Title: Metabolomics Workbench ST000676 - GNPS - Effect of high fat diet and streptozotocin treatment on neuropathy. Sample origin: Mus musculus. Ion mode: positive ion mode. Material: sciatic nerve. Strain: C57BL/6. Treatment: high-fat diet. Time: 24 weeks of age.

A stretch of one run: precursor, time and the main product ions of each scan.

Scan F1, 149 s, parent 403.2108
59.068 27
132.107 55
157.103 45
187.112 65
311.250 42
321.212 999
343.202 306
362.239 216
385.298 70
385.315 176
386.311 47
386.339 94

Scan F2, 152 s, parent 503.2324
59.062 37
88.117 32
129.010 21
147.020 92
175.015 56
321.027 332
377.090 888
433.155 374
486.362 28
503.235 999

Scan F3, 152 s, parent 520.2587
147.020 49
321.029 224
377.092 735
433.156 315
447.168 42
459.213 28
503.231 999

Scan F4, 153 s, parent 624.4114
59.062 171
184.075 46
461.198 14
465.231 23
503.255 19
504.302 29
504.324 24
520.277 15
526.296 25
548.337 20
562.327 87
564.304 15
565.358 15
624.413 999

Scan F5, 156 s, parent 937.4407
301.140 349
637.305 24
659.285 890
937.441 999

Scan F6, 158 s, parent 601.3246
71.062 198
104.106 18
133.084 36
184.068 43
185.069 15
185.081 15
415.270 29
416.251 37
531.275 25
571.806 26
583.373 83
583.403 65
583.418 17
601.329 999

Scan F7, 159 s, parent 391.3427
57.071 23
71.086 31
89.061 42
113.132 27
133.085 40
149.023 999
167.032 128
195.122 142
279.161 83
309.207 38
391.341 125

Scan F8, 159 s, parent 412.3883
59.063 305
89.058 31
95.086 24
133.063 48
134.070 77
197.122 23
311.216 161
324.330 60
353.261 62
377.313 48
377.354 48
395.347 131
395.406 115
412.385 999

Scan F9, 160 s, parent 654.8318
337.024 61
393.086 57
469.118 34
525.180 189
526.183 27
581.242 617
582.247 149
637.305 999
638.310 533

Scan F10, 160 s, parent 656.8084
525.181 42
526.183 36
527.188 81
581.244 177
582.244 94
583.251 385
584.251 33
637.306 520
638.314 49
639.313 999
640.314 120
648.302 21
654.330 85
656.810 208

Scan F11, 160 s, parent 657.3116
525.181 20
527.185 31
528.189 49
581.244 73
582.244 53
583.247 117
584.251 266
637.304 236
638.307 179
639.310 91
640.314 999
654.331 24
655.338 29

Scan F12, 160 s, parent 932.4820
279.160 20
581.242 80
637.304 999
654.332 659
932.482 177

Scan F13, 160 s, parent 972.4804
581.242 131
637.304 999
638.307 81
654.332 384
655.336 27
972.481 349

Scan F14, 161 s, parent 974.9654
581.242 118
637.304 999
638.308 114
639.306 51
640.313 25
654.329 246
655.331 21
656.347 20
659.286 724
660.292 54
966.456 31
974.956 921

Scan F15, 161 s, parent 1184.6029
397.201 50
411.178 24
531.273 999
548.297 152
637.300 83
654.332 40
1184.598 650

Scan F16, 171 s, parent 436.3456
86.096 29
125.001 80
149.024 215
181.024 93
184.072 72
195.126 32
261.046 72
279.159 42
377.127 198
391.283 270
401.342 43
419.257 999
419.316 60
419.353 29

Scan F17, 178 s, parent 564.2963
161.962 30
443.221 508
461.233 71
503.189 20
504.274 999
505.275 23
564.299 489

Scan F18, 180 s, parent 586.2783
243.966 146
257.986 22
488.313 31
525.227 997
526.256 759
569.354 36
586.277 999

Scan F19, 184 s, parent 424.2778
96.991 104
133.089 98
237.147 556
239.148 558
266.152 124
315.270 201
323.225 999
364.254 81
383.258 83
383.276 111
389.294 84
406.367 86
407.336 571
422.269 233

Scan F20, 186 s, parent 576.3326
119.084 230
133.064 56
263.125 95
280.164 27
307.120 38
397.201 103
411.180 56
531.272 999
576.332 612

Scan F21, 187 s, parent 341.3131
59.062 565
85.067 60
152.061 93
165.070 53
166.073 41
167.084 59
228.099 62
229.044 119
296.295 129
301.140 214
323.223 726
324.219 51
324.319 42
341.310 999

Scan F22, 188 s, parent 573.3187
119.084 73
133.062 20
133.100 48
161.131 269
175.111 24
263.118 15
263.131 27
397.189 22
397.203 19
411.173 16
439.249 28
513.227 17
556.316 20
573.319 999

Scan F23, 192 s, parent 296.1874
121.028 27
149.022 999
205.085 185
279.158 186

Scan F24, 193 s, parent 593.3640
251.042 17
251.052 13
307.112 66
363.169 227
367.298 20
392.303 11
419.232 127
463.306 11
463.333 44
475.291 128
537.304 11
575.378 45
575.412 36
593.361 999

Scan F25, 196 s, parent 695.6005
350.303 93
351.308 999
367.284 26
368.284 22
635.486 22
695.598 463

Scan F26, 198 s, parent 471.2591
327.285 77
328.290 430
329.241 36
411.233 32
413.264 203
418.384 23
427.196 20
435.276 21
436.287 68
436.390 31
454.303 149
454.353 19
454.393 23
471.256 999

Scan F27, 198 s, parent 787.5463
184.073 237
309.207 126
443.263 999
503.203 67
509.262 94
509.353 81
602.511 84
633.585 94
667.517 241
705.479 162
727.457 294
727.517 68
727.555 105
728.524 109

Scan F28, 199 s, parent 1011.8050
309.216 31
401.260 27
667.521 539
727.439 89
727.470 53
727.544 80
951.690 204
951.757 133
951.799 72
1011.804 999

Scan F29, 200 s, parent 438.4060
113.000 112
155.118 94
169.026 650
172.144 38
378.131 24
421.270 999
438.406 495

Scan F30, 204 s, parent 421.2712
59.062 62
88.113 81
112.999 156
143.119 39
169.026 772
257.000 97
326.042 66
338.967 93
361.148 82
368.339 85
385.336 63
386.336 999
403.353 58
404.347 569

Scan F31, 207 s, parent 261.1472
98.975 999
99.976 519
140.008 387
141.002 684
158.996 229
159.029 498
159.997 459
160.032 184
184.133 148
201.011 103
201.061 489
202.112 155
220.055 54

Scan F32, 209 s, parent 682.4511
119.085 126
235.148 36
237.160 54
279.113 58
353.187 54
429.199 84
531.257 72
531.276 308
600.397 192
622.011 58
637.344 999
665.352 614
665.386 120
680.209 45

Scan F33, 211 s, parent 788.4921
59.062 26
184.073 116
397.301 24
398.282 13
603.534 396
615.462 13
788.504 999

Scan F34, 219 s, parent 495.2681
301.137 36
413.265 999
477.229 41
495.273 238

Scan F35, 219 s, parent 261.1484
98.976 999
99.982 264
131.082 134
140.001 573
140.999 139
142.086 35
158.996 74
159.030 111
159.039 111
159.998 130
160.034 533
201.021 83
201.071 166
244.205 229

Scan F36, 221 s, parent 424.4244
70.066 79
239.149 60
323.220 28
323.236 36
336.324 39
338.343 99
338.378 9
367.361 38
367.381 19
381.384 247
383.245 10
383.297 10
407.323 13
424.426 999

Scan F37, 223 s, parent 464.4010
74.098 354
86.097 25
124.999 61
165.091 371
181.026 82
184.072 66
292.298 22
423.322 154
429.373 304
447.287 999
447.386 42

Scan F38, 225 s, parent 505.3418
59.062 158
133.084 12
227.081 14
385.377 14
392.298 33
400.961 19
429.359 15
446.376 40
447.374 100
470.359 28
496.879 53
496.897 51
503.740 24
505.340 999

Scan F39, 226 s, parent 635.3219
163.110 16
215.140 6
219.175 27
223.049 8
241.195 6
271.202 11
279.112 11
335.177 10
361.097 21
411.078 6
467.135 64
523.202 117
579.263 175
635.326 999

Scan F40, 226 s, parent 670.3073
541.154 71
597.220 173
653.279 999
670.307 273

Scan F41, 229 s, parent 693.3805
59.063 64
301.141 310
302.143 293
303.145 166
347.241 20
358.305 39
413.267 597
414.268 999
415.271 844
578.522 751
631.215 21
633.122 24
633.347 21
676.505 35

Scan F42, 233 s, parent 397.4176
59.062 209
88.113 999
119.029 453
119.082 125
155.030 886
173.040 779
245.227 146
285.167 758
310.308 185
337.322 245
338.973 176
365.300 137
378.957 223
397.420 162

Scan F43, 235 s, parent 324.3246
86.096 18
113.054 17
149.021 525
201.049 15
205.085 219
265.255 20
279.090 32
279.107 17
279.159 463
289.187 15
289.218 12
307.186 32
307.243 15
324.324 999

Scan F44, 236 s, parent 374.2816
105.041 27
133.057 15
265.231 11
271.976 11
281.247 44
283.263 44
297.271 22
339.264 36
339.327 54
357.119 37
357.291 105
357.320 142
374.280 999

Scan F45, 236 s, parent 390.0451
59.066 76
149.022 295
150.033 162
167.032 43
297.273 400
313.286 117
349.066 433
355.251 999
355.276 281
355.288 500
355.306 62
372.327 256
373.198 384
373.313 640

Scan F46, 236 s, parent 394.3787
59.062 772
114.138 44
149.021 320
150.025 504
151.030 404
152.029 193
168.038 103
169.035 65
170.038 69
280.157 39
281.164 44
282.166 99
377.328 103
394.376 999

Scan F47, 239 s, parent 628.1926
223.063 210
266.997 166
281.050 170
297.083 144
341.016 212
355.070 869
371.099 999
429.089 183
445.122 344
611.146 61
611.172 68
611.307 158
611.457 45
628.194 820

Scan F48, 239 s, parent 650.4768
88.113 219
185.112 111
259.154 439
294.320 90
307.090 105
307.292 61
339.112 43
382.173 57
392.288 352
413.278 193
509.409 144
509.435 66
592.433 56
650.483 999

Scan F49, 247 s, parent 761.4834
179.106 35
184.073 26
219.174 718
632.335 15
688.395 34
744.458 111
761.487 999

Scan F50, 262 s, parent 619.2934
88.110 13
253.132 12
361.158 29
392.927 9
417.220 19
559.328 18
560.310 34
560.330 33
563.242 39
589.251 9
589.285 66
601.258 8
617.454 11
619.297 999

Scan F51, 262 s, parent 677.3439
59.062 35
286.181 6
343.161 12
399.295 7
413.252 7
573.277 16
579.539 20
603.392 16
603.413 8
617.227 26
619.411 12
636.215 13
660.503 17
677.353 999

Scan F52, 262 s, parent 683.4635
59.061 120
280.126 107
293.215 165
301.143 153
405.338 123
412.173 80
413.275 142
442.182 81
532.262 150
532.285 194
545.311 85
642.267 126
642.295 144
666.346 999

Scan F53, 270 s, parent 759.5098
177.128 120
184.072 372
219.173 999
266.979 134
391.285 59
413.268 59
421.332 69
605.550 227
657.166 84
676.188 68
686.385 62
697.198 63
718.186 130
742.457 219

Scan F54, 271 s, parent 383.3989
81.069 16
301.140 564
301.232 17
323.228 14
338.344 85
351.341 12
366.350 23
366.374 14
383.400 999

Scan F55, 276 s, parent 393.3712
67.055 57
71.085 39
109.101 301
149.022 999
150.027 963
151.028 577
167.032 125
168.037 127
169.038 103
263.156 39
267.264 36
280.160 51
281.165 132
393.376 569

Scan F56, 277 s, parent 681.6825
59.063 24
223.050 22
271.204 21
279.112 29
335.176 44
344.348 145
453.120 49
509.183 232
565.245 197
621.308 999
622.313 32
681.685 38

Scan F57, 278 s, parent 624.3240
223.054 16
280.114 19
281.123 16
337.195 18
338.191 19
455.127 40
456.136 20
510.197 29
511.186 83
512.197 120
567.257 39
568.262 105
607.318 22
624.322 999

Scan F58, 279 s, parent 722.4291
101.109 6
102.129 251
509.188 12
565.255 9
621.309 260
720.136 8
722.429 999

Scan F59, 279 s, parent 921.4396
301.141 180
643.291 999
921.443 742

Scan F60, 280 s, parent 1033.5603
413.266 358
643.291 627
1033.570 999

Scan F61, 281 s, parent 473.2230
147.020 108
147.117 33
165.031 46
210.992 28
229.002 48
305.035 50
361.096 105
361.192 55
417.159 999
473.220 490

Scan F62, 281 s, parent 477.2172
213.162 22
215.142 72
223.050 96
243.174 35
271.205 127
279.113 199
305.035 99
335.175 457
361.097 300
417.158 999

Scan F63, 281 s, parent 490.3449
249.072 41
305.131 85
361.192 352
417.258 289
473.313 999
490.346 116

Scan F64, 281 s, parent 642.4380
119.084 47
239.237 24
385.296 41
457.146 28
505.350 67
512.192 79
513.197 107
568.261 44
569.257 98
624.316 65
625.318 999
625.407 235
642.437 167

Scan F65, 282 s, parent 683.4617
336.180 24
454.123 26
455.128 30
509.185 29
510.185 120
511.189 169
566.247 57
567.249 170
621.310 48
622.313 231
623.315 999
683.464 28

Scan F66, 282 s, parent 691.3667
71.062 126
184.076 11
282.279 11
301.139 87
413.265 244
576.504 66
631.310 7
640.794 12
661.782 10
691.359 999

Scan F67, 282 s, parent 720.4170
99.094 6
100.113 65
184.072 11
565.245 8
605.549 110
621.307 63
660.264 9
718.121 5
720.413 999

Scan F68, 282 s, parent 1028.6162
391.282 27
509.185 29
565.245 55
621.308 999
638.335 557
1028.606 235

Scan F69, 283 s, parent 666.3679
335.176 28
433.149 29
453.125 30
509.185 126
565.247 113
621.309 999
666.366 799

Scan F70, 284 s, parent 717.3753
96.922 9
97.077 306
184.073 253
544.401 9
601.512 12
602.522 53
621.321 12
622.329 8
644.289 31
659.260 55
699.505 19
700.479 8
717.376 999

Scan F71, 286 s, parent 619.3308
456.339 163
619.331 999

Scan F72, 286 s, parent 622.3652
223.052 201
224.056 110
271.206 127
272.210 165
279.115 200
280.119 161
335.177 187
336.181 243
453.123 234
454.126 340
509.186 512
510.188 999
565.248 213
566.251 838

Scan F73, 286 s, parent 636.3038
241.192 42
509.186 426
510.181 518
510.218 366
521.448 246
565.241 256
591.415 66
619.288 403
619.326 201
621.296 672
621.320 999

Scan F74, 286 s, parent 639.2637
223.051 50
272.209 57
279.115 65
280.118 52
335.177 82
336.181 93
453.122 76
454.126 89
509.184 176
510.187 214
565.247 124
566.249 302
621.310 153
622.312 999

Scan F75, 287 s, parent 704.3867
184.074 27
355.071 31
357.067 40
371.098 37
372.099 22
373.100 45
431.086 26
445.126 25
447.120 41
643.290 90
644.293 999
704.383 70

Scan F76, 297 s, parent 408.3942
71.087 31
113.132 31
149.023 999
167.033 144
261.147 38
279.159 114
391.282 856
391.359 20
408.395 231

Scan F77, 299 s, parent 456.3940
85.064 76
201.111 999
238.252 111
303.150 21
368.291 103
414.263 25
415.272 151
421.402 26
439.372 105
439.437 33
456.389 822

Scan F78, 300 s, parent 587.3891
59.063 10
119.085 15
250.184 11
309.184 10
415.277 12
420.983 12
433.154 12
587.390 999

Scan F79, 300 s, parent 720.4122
100.112 47
184.071 87
301.140 62
313.148 22
441.276 27
441.300 76
442.298 143
604.529 34
605.549 677
621.308 48
702.529 26
703.471 22
703.506 17
720.420 999

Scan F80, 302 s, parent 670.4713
119.086 137
239.235 105
339.287 40
385.296 276
501.345 60
501.363 107
519.367 463
519.417 24
617.509 36
625.407 45
625.426 63
653.413 80
653.451 714
670.471 999

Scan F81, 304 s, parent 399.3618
59.062 70
159.111 72
199.072 36
255.190 51
284.306 75
299.155 110
317.111 137
338.967 219
354.369 999
363.306 48
381.303 74
381.328 73
381.350 280
382.375 62

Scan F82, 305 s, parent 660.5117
124.997 24
184.073 999
519.443 42
643.423 42
658.420 26
660.508 942

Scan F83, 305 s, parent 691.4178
301.140 301
413.265 999
576.505 26
691.409 619

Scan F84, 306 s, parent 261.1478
98.977 999
99.975 438
140.003 388
140.012 166
141.004 445
158.994 355
159.018 177
159.031 118
160.002 445
160.028 178
160.036 407
200.053 265
203.127 267
244.160 220

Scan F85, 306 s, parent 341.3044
152.061 290
152.070 83
153.069 71
165.070 123
182.073 103
215.031 84
220.978 114
228.089 159
229.041 246
239.231 119
291.188 131
301.136 632
323.291 241
341.302 999

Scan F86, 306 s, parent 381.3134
102.127 292
103.131 90
105.070 22
119.087 21
133.098 90
147.114 22
172.940 19
173.096 45
185.125 22
245.225 856
321.202 30
381.310 999

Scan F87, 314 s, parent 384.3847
62.062 35
112.112 7
296.298 6
302.144 39
310.308 30
366.320 8
366.369 22
367.361 111
384.386 999

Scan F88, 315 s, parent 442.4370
59.062 405
88.111 28
102.128 28
301.137 19
365.329 92
384.280 21
384.316 78
407.299 22
407.385 54
425.231 39
425.331 72
425.361 54
425.391 105
442.434 999

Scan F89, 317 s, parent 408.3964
71.087 30
113.132 32
121.028 21
149.023 999
167.034 135
261.150 35
279.159 113
334.311 35
391.282 816
391.365 83
408.396 513

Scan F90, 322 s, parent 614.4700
282.055 29
309.057 14
335.125 21
336.117 27
357.060 38
555.397 185
555.430 34
556.456 14
556.473 14
596.402 14
597.383 36
597.469 43
597.497 19
614.474 999

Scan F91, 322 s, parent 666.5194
184.072 36
415.176 22
590.455 36
608.463 813
621.343 999
631.495 42
649.342 30
666.523 227
